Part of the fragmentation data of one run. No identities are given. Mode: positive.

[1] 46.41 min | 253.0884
[195.009, 100%]
[235.162, 66%]
[58.996, 51%]
[211.097, 35%]
[192.978, 31%]
[196.209, 10%]
[217.146, 8%]
[150.964, 6%]
[122.964, 5%]
[153.077, 5%]
[207.201, 4%]
[169.021, 4%]

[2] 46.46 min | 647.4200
[591.360, 100%]
[647.423, 86%]
[535.298, 53%]
[479.235, 6%]

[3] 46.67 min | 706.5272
[183.947, 100%]
[184.944, 25%]
[185.991, 10%]

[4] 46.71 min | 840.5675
[655.743, 100%]
[822.635, 27%]
[823.656, 20%]
[753.632, 19%]
[700.642, 19%]
[184.127, 13%]
[781.639, 12%]
[287.072, 12%]
[805.507, 9%]
[797.620, 8%]
[516.726, 7%]
[782.410, 7%]
[208.035, 6%]
[641.638, 6%]
[796.562, 6%]
[657.502, 5%]
[780.789, 5%]
[787.880, 5%]
[528.437, 5%]
[673.605, 5%]
[288.039, 4%]
[739.041, 4%]
[451.529, 4%]
[558.554, 4%]
[743.438, 4%]
[726.338, 4%]
[302.843, 4%]
[764.756, 4%]

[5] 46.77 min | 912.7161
[652.587, 100%]
[793.567, 46%]
[894.786, 23%]
[651.791, 18%]
[825.589, 15%]
[726.565, 12%]
[827.595, 12%]
[727.605, 12%]
[653.696, 12%]
[369.399, 9%]
[895.665, 9%]
[630.180, 7%]
[852.635, 7%]
[794.646, 7%]
[853.613, 6%]
[632.455, 6%]
[394.202, 6%]
[370.303, 5%]
[808.507, 5%]
[854.682, 5%]
[904.264, 5%]
[855.763, 5%]
[700.611, 5%]
[900.799, 4%]
[741.123, 4%]
[751.674, 4%]
[801.613, 4%]

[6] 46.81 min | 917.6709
[470.379, 100%]
[469.400, 58%]
[471.358, 57%]

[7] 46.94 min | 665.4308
[647.422, 100%]
[591.358, 74%]
[535.297, 56%]
[479.234, 51%]
[497.241, 33%]
[439.201, 17%]
[541.479, 10%]
[553.310, 10%]
[184.074, 8%]
[423.170, 8%]
[217.018, 7%]
[441.178, 7%]
[495.266, 7%]
[146.982, 6%]
[207.137, 5%]
[149.059, 5%]
[191.106, 5%]
[383.138, 5%]

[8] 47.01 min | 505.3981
[488.597, 100%]
[469.456, 75%]
[497.043, 68%]
[325.391, 65%]
[443.734, 59%]
[486.741, 47%]
[437.351, 46%]
[255.223, 44%]
[470.411, 43%]
[421.419, 42%]
[403.461, 36%]
[267.253, 33%]
[251.303, 31%]
[299.195, 29%]
[354.377, 27%]
[433.655, 27%]
[377.346, 26%]
[139.037, 25%]
[305.346, 22%]
[127.071, 22%]
[369.297, 20%]
[448.652, 20%]
[415.428, 18%]
[387.476, 18%]
[473.568, 18%]
[375.246, 17%]
[447.435, 16%]
[283.165, 14%]

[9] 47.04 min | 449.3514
[291.159, 100%]
[290.164, 94%]
[141.037, 83%]
[142.058, 64%]
[289.112, 52%]
[85.048, 40%]
[309.172, 30%]
[99.026, 28%]
[308.169, 19%]
[431.405, 18%]
[86.050, 17%]
[142.998, 17%]
[100.049, 16%]
[148.928, 9%]
[307.154, 8%]
[149.913, 7%]

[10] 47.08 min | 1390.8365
[726.680, 100%]
[696.215, 98%]
[925.833, 92%]
[978.000, 91%]
[1381.900, 77%]
[553.596, 77%]
[1290.849, 47%]
[1362.953, 45%]
[998.622, 43%]
[1374.106, 40%]
[1249.891, 37%]
[555.957, 36%]
[1172.598, 33%]
[973.635, 33%]
[879.572, 32%]
[1332.508, 32%]
[1243.093, 32%]
[743.446, 30%]
[1248.027, 30%]
[873.938, 28%]
[1348.019, 28%]
[1115.592, 27%]
[1119.026, 27%]
[482.224, 17%]
[1245.815, 15%]
[1289.763, 15%]
[1113.992, 14%]
[966.883, 13%]

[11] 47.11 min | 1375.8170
[1229.665, 100%]
[1009.291, 46%]
[794.602, 40%]
[1007.224, 38%]
[959.560, 36%]
[1331.310, 35%]
[1154.743, 32%]
[889.710, 30%]
[1213.831, 28%]
[1065.798, 19%]
[693.531, 18%]
[925.378, 16%]
[1066.845, 14%]
[1357.721, 13%]
[1067.755, 13%]
[415.119, 12%]
[1089.637, 12%]
[1209.723, 12%]
[696.586, 12%]
[839.575, 11%]
[1207.381, 9%]
[844.629, 8%]

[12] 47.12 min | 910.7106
[892.653, 100%]
[650.615, 76%]
[726.591, 76%]
[850.495, 76%]
[893.795, 59%]
[651.549, 52%]
[867.823, 47%]
[649.625, 45%]
[824.001, 35%]
[312.174, 32%]
[852.724, 32%]
[669.819, 32%]
[773.224, 30%]
[851.813, 29%]
[432.200, 28%]
[733.545, 28%]
[768.717, 27%]
[648.639, 27%]
[711.640, 24%]
[727.727, 24%]
[381.263, 24%]
[725.820, 23%]
[435.298, 22%]
[685.933, 20%]
[767.306, 20%]
[339.286, 19%]
[675.720, 19%]
[283.163, 19%]

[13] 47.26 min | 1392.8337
[1320.224, 100%]
[1124.188, 67%]
[869.331, 52%]
[1363.797, 45%]
[1312.518, 42%]
[1137.988, 39%]
[707.020, 36%]
[1247.113, 34%]
[881.830, 23%]
[1261.563, 21%]
[1374.764, 21%]
[922.787, 18%]
[1354.078, 18%]
[1355.807, 18%]
[682.677, 17%]
[704.611, 16%]
[508.931, 16%]
[884.787, 16%]
[645.527, 15%]
[1321.068, 15%]
[1229.211, 14%]
[1247.717, 13%]
[1349.146, 12%]
[723.048, 10%]
[1049.299, 10%]
[512.380, 10%]
[690.653, 9%]
[483.436, 9%]

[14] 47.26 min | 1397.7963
[1397.801, 100%]
[1250.743, 59%]
[1251.747, 26%]
[885.610, 16%]
[696.233, 15%]
[697.236, 12%]
[723.558, 9%]
[550.174, 8%]
[884.608, 8%]
[552.189, 7%]
[1234.747, 7%]
[1249.740, 7%]
[722.555, 6%]
[886.613, 5%]
[551.179, 5%]
[553.194, 4%]
[534.180, 3%]
[406.132, 3%]
[1235.748, 3%]
[388.122, 3%]
[698.239, 2%]

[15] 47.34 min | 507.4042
[346.869, 100%]
[123.116, 90%]
[243.017, 87%]
[109.101, 87%]
[194.092, 77%]
[449.025, 72%]
[137.132, 69%]
[115.888, 61%]
[500.472, 61%]
[448.373, 60%]
[158.977, 55%]
[238.940, 53%]

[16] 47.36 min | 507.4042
[489.511, 100%]
[490.460, 25%]
[447.465, 18%]
[461.531, 9%]
[488.794, 8%]
[450.054, 8%]
[449.393, 7%]
[463.464, 5%]
[225.063, 5%]
[471.492, 4%]
[445.528, 4%]
[433.396, 4%]
[325.403, 4%]

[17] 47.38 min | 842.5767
[824.658, 100%]
[657.739, 60%]
[741.571, 55%]
[518.654, 52%]
[262.213, 39%]
[825.676, 33%]
[782.828, 29%]
[783.657, 25%]
[699.544, 25%]
[806.935, 23%]
[463.534, 22%]
[500.659, 22%]
[784.750, 20%]
[786.730, 20%]
[701.761, 17%]
[726.560, 16%]
[656.488, 16%]
[643.696, 15%]
[623.633, 15%]
[184.191, 15%]
[753.610, 14%]
[811.960, 14%]
[761.539, 13%]
[752.751, 13%]
[513.508, 13%]
[744.632, 13%]
[770.649, 12%]
[692.466, 12%]

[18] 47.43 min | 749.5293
[184.073, 100%]
[360.261, 16%]
[185.077, 13%]
[391.282, 10%]
[564.498, 8%]
[359.257, 8%]
[390.277, 8%]
[131.087, 6%]
[749.519, 6%]
[129.055, 5%]
[460.230, 5%]
[91.054, 5%]

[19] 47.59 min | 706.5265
[184.073, 100%]
[185.077, 26%]
[186.078, 10%]

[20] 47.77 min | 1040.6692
[1022.716, 100%]
[536.586, 28%]
[878.703, 11%]
[860.809, 11%]
[698.731, 9%]
[860.171, 5%]
[554.660, 5%]

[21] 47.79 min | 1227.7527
[1209.669, 100%]
[844.633, 57%]
[862.878, 46%]
[520.426, 35%]
[702.758, 32%]
[1065.702, 29%]
[705.437, 29%]
[535.484, 25%]
[421.217, 24%]
[945.206, 23%]
[669.539, 22%]
[1167.625, 22%]
[609.421, 22%]
[819.632, 21%]
[422.263, 21%]
[545.021, 21%]
[1166.107, 20%]
[1168.252, 20%]
[366.126, 19%]
[798.474, 18%]
[640.460, 17%]
[1142.615, 14%]
[367.862, 13%]
[1154.748, 13%]
[727.509, 12%]
[1164.698, 11%]
[971.293, 10%]
[903.685, 10%]

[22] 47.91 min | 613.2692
[596.111, 100%]
[327.260, 88%]
[239.146, 48%]
[340.007, 24%]
[594.471, 7%]
[269.202, 5%]

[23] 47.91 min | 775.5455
[184.073, 100%]
[339.290, 21%]
[185.077, 12%]

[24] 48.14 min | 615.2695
[598.342, 100%]
[239.240, 37%]
[328.345, 33%]
[327.339, 23%]
[597.701, 22%]
[342.038, 15%]
[240.254, 10%]
[241.259, 8%]
[596.827, 7%]
[340.150, 6%]

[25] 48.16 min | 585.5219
[529.354, 100%]
[269.184, 77%]
[567.453, 24%]
[287.285, 23%]
[203.089, 19%]
[281.341, 15%]
[271.265, 15%]
[473.314, 10%]
[299.253, 9%]
[568.549, 9%]
[201.114, 8%]
[536.293, 8%]
[353.342, 7%]
[199.107, 7%]
[225.216, 7%]
[171.125, 7%]
[161.064, 7%]
[157.022, 6%]
[189.054, 6%]
[131.010, 6%]
[213.129, 5%]
[421.340, 5%]
[187.128, 5%]
[241.116, 5%]
[185.080, 5%]
[345.326, 4%]

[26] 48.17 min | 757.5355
[184.073, 100%]
[185.077, 30%]
[186.078, 23%]
[339.289, 8%]
[155.010, 6%]

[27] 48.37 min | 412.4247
[394.390, 100%]
[395.434, 58%]
[301.144, 46%]
[352.373, 19%]
[300.335, 14%]
[377.380, 13%]
[324.390, 8%]
[217.070, 7%]
[354.145, 6%]
[218.035, 6%]
[281.250, 6%]
[396.289, 5%]
[339.226, 5%]
[376.440, 5%]
[351.415, 5%]
[338.379, 5%]
[272.303, 5%]
[170.121, 4%]

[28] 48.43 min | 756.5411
[184.013, 100%]
[184.998, 28%]
[615.567, 14%]
[697.525, 14%]
[186.014, 10%]
[698.565, 8%]
[680.609, 7%]
[738.527, 5%]

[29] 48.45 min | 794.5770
[609.592, 100%]
[184.012, 47%]
[653.695, 38%]
[434.365, 36%]
[776.614, 33%]
[438.378, 29%]
[735.728, 25%]
[611.554, 24%]
[736.830, 20%]
[734.741, 17%]
[581.593, 13%]
[777.853, 12%]
[524.364, 12%]
[455.302, 11%]
[437.246, 11%]
[759.117, 10%]
[623.604, 9%]
[464.354, 8%]
[707.450, 8%]
[777.215, 8%]
[696.713, 8%]
[751.599, 7%]
[718.656, 7%]
[697.766, 6%]
[733.132, 6%]
[612.617, 6%]
[666.963, 6%]
[720.665, 6%]

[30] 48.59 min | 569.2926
[457.169, 100%]
[401.107, 18%]
[513.232, 15%]

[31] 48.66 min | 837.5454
[184.073, 100%]
[569.455, 36%]
[652.538, 30%]
[146.982, 19%]
[185.077, 15%]
[752.511, 15%]
[339.289, 14%]
[693.449, 14%]
[481.164, 13%]
[305.741, 8%]
[546.567, 7%]
[171.002, 7%]
[428.228, 7%]
[590.828, 6%]
[156.998, 6%]

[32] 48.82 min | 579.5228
[266.230, 100%]
[265.245, 83%]
[239.228, 45%]
[240.196, 40%]
[322.309, 37%]
[504.604, 28%]
[321.290, 23%]
[248.215, 21%]
[247.239, 18%]
[267.255, 14%]
[151.067, 11%]
[123.028, 10%]
[137.022, 9%]
[149.064, 9%]
[135.028, 9%]
[165.103, 8%]
[505.583, 7%]
[323.391, 6%]
[163.073, 6%]
[241.238, 5%]
[561.667, 5%]
[522.673, 5%]
[304.342, 5%]
[136.050, 4%]
[503.687, 4%]
[150.161, 4%]
[164.125, 4%]
[221.257, 4%]

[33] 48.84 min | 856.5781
[184.057, 100%]
[838.706, 42%]
[839.693, 36%]
[796.800, 28%]
[797.702, 24%]
[531.631, 22%]
[185.066, 22%]
[671.629, 19%]
[769.867, 15%]
[798.891, 15%]
[729.710, 11%]
[262.154, 10%]
[700.096, 9%]
[583.283, 9%]
[186.065, 8%]
[681.631, 8%]
[588.513, 7%]
[781.003, 6%]
[601.536, 6%]
[573.861, 6%]
[287.191, 6%]
[662.653, 5%]
[829.855, 5%]
[716.769, 5%]
[577.719, 5%]
[526.690, 5%]
[597.637, 5%]
[551.622, 5%]

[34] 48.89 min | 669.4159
[651.632, 100%]
[611.429, 87%]
[295.043, 31%]
[652.523, 30%]
[609.422, 22%]
[613.303, 21%]
[650.664, 14%]
[593.551, 9%]
[251.054, 8%]
[311.335, 8%]
[550.617, 8%]
[427.415, 7%]
[390.468, 7%]
[627.834, 7%]
[309.334, 6%]
[571.605, 6%]
[284.246, 6%]
[624.554, 6%]
[377.249, 6%]
[194.998, 6%]
[319.370, 5%]
[451.431, 5%]
[339.226, 5%]
[493.507, 5%]
[426.327, 5%]
[529.406, 5%]
[297.240, 5%]
[508.506, 5%]

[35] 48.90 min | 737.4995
[184.073, 100%]
[185.077, 16%]
[596.472, 4%]

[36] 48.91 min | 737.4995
[184.040, 100%]
[596.644, 94%]
[719.772, 66%]
[483.462, 58%]
[482.490, 46%]
[679.693, 37%]
[718.813, 36%]
[639.733, 25%]
[552.669, 24%]
[677.515, 23%]
[720.688, 22%]
[185.115, 22%]
[678.781, 20%]
[661.677, 12%]
[701.648, 12%]
[676.615, 12%]
[595.660, 9%]
[702.601, 9%]
[625.452, 9%]
[693.687, 7%]
[612.752, 7%]
[643.541, 7%]
[549.712, 7%]
[311.313, 7%]
[481.701, 7%]
[479.553, 7%]
[673.529, 6%]
[553.658, 6%]

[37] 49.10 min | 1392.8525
[730.666, 100%]
[662.728, 83%]
[677.515, 79%]
[1205.865, 74%]
[1332.786, 58%]
[541.313, 55%]
[1262.961, 54%]
[860.603, 52%]
[874.363, 47%]
[1116.046, 44%]
[1027.055, 41%]
[1000.044, 36%]
[772.526, 36%]
[661.532, 33%]
[548.157, 33%]
[1331.891, 31%]
[1374.695, 30%]
[1273.012, 28%]
[846.889, 26%]
[882.512, 25%]
[719.397, 18%]
[1346.983, 17%]
[366.337, 15%]
[875.713, 14%]

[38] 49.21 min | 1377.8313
[1334.140, 100%]
[1155.816, 85%]
[866.638, 68%]
[1230.969, 67%]
[1284.622, 65%]
[1317.649, 59%]
[1360.197, 57%]
[428.453, 51%]
[1039.646, 50%]
[522.847, 40%]
[1316.964, 39%]
[1213.068, 39%]
[1232.037, 32%]
[614.626, 32%]
[1186.057, 31%]
[1359.258, 30%]
[753.716, 29%]
[849.242, 29%]
[449.439, 29%]
[1233.576, 25%]
[494.306, 21%]
[422.687, 21%]
[1304.103, 20%]
[811.693, 16%]
[766.640, 16%]
[530.408, 15%]
[542.721, 13%]
[906.600, 10%]

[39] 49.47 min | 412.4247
[394.421, 100%]
[395.321, 45%]
[301.234, 32%]
[300.348, 29%]
[367.336, 18%]
[338.388, 17%]
[352.355, 15%]
[370.405, 10%]
[351.314, 9%]
[189.082, 6%]
[334.303, 5%]
[137.118, 5%]
[354.418, 5%]
[226.864, 5%]
[349.399, 4%]
[371.279, 4%]
[243.171, 4%]
[295.181, 4%]

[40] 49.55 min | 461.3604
[289.109, 100%]
[303.117, 99%]
[141.062, 78%]
[155.093, 69%]
[99.051, 41%]
[307.179, 38%]
[85.053, 36%]
[321.200, 28%]
[148.961, 14%]
[113.079, 11%]
[443.399, 6%]
[83.091, 5%]

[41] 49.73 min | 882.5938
[287.019, 100%]
[864.646, 97%]
[184.038, 52%]
[865.759, 38%]
[623.514, 36%]
[622.627, 29%]
[577.540, 23%]
[822.604, 22%]
[824.654, 21%]
[823.569, 20%]
[287.915, 19%]
[603.625, 18%]
[780.697, 15%]
[569.418, 15%]
[699.038, 15%]
[283.027, 14%]
[688.554, 14%]
[795.598, 12%]
[683.856, 12%]
[697.754, 11%]
[601.720, 11%]
[185.081, 11%]
[764.712, 10%]
[646.437, 10%]
[700.122, 10%]
[309.212, 10%]
[806.783, 10%]
[576.382, 9%]

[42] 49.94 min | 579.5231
[266.273, 100%]
[265.274, 96%]
[239.226, 54%]
[322.361, 45%]
[240.230, 45%]
[321.322, 33%]
[504.610, 32%]
[247.239, 18%]
[248.257, 18%]
[267.280, 15%]
[135.068, 14%]
[237.281, 12%]
[151.093, 12%]
[137.061, 11%]
[123.049, 10%]
[561.624, 10%]
[238.254, 10%]
[149.101, 9%]
[505.563, 9%]
[165.149, 8%]
[163.098, 8%]
[221.280, 7%]
[522.633, 6%]
[121.069, 6%]
[241.237, 6%]
[150.078, 6%]
[136.147, 5%]
[166.178, 5%]

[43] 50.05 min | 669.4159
[611.473, 100%]
[651.671, 55%]
[250.259, 15%]
[507.610, 14%]
[488.582, 12%]
[489.704, 11%]
[264.331, 11%]
[609.545, 11%]
[593.704, 11%]
[312.365, 8%]
[311.311, 8%]
[650.873, 6%]
[411.160, 6%]
[652.705, 6%]
[545.639, 5%]
[613.466, 5%]
[467.403, 4%]

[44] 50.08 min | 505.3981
[487.479, 100%]
[488.486, 21%]
[459.512, 7%]
[463.497, 7%]
[496.592, 7%]
[445.517, 6%]
[447.464, 6%]
[469.462, 6%]
[136.975, 5%]
[347.333, 4%]
[477.524, 4%]
[486.466, 4%]

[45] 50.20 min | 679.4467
[549.313, 100%]
[605.376, 82%]
[493.251, 30%]
[661.439, 23%]
[550.317, 16%]
[606.379, 15%]
[495.267, 12%]
[551.328, 7%]
[662.443, 5%]
[184.074, 5%]
[494.254, 4%]

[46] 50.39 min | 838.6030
[653.658, 100%]
[652.670, 13%]
[627.660, 12%]
[651.688, 9%]
[820.744, 8%]
[625.765, 4%]

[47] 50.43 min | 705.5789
[184.073, 100%]
[185.077, 26%]
[186.078, 10%]

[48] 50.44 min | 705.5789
[184.007, 100%]
[184.995, 27%]
[687.640, 10%]
[185.988, 9%]
[686.688, 6%]

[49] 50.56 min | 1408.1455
[704.639, 100%]
[703.742, 85%]
[887.696, 75%]
[886.741, 51%]
[705.596, 22%]
[888.657, 19%]

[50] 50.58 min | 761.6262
[184.010, 100%]
[703.745, 22%]
[576.630, 21%]
[663.649, 11%]
[743.792, 11%]
[185.003, 11%]
[744.531, 7%]
[523.396, 6%]
[702.527, 5%]
[620.581, 5%]

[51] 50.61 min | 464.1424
[343.016, 100%]
[361.026, 68%]
[431.086, 29%]
[184.074, 22%]
[342.015, 16%]
[149.045, 15%]
[341.018, 13%]
[359.030, 12%]
[360.030, 8%]
[225.099, 7%]
[151.042, 7%]
[147.066, 7%]

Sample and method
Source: Homo sapiens
Acquired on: LTQ Orbitrap Velos
Sample: treatment: mock infection; material: Calu-3 2B4 cells; method: lipidomics, positive mode; time: 24 hours
Study: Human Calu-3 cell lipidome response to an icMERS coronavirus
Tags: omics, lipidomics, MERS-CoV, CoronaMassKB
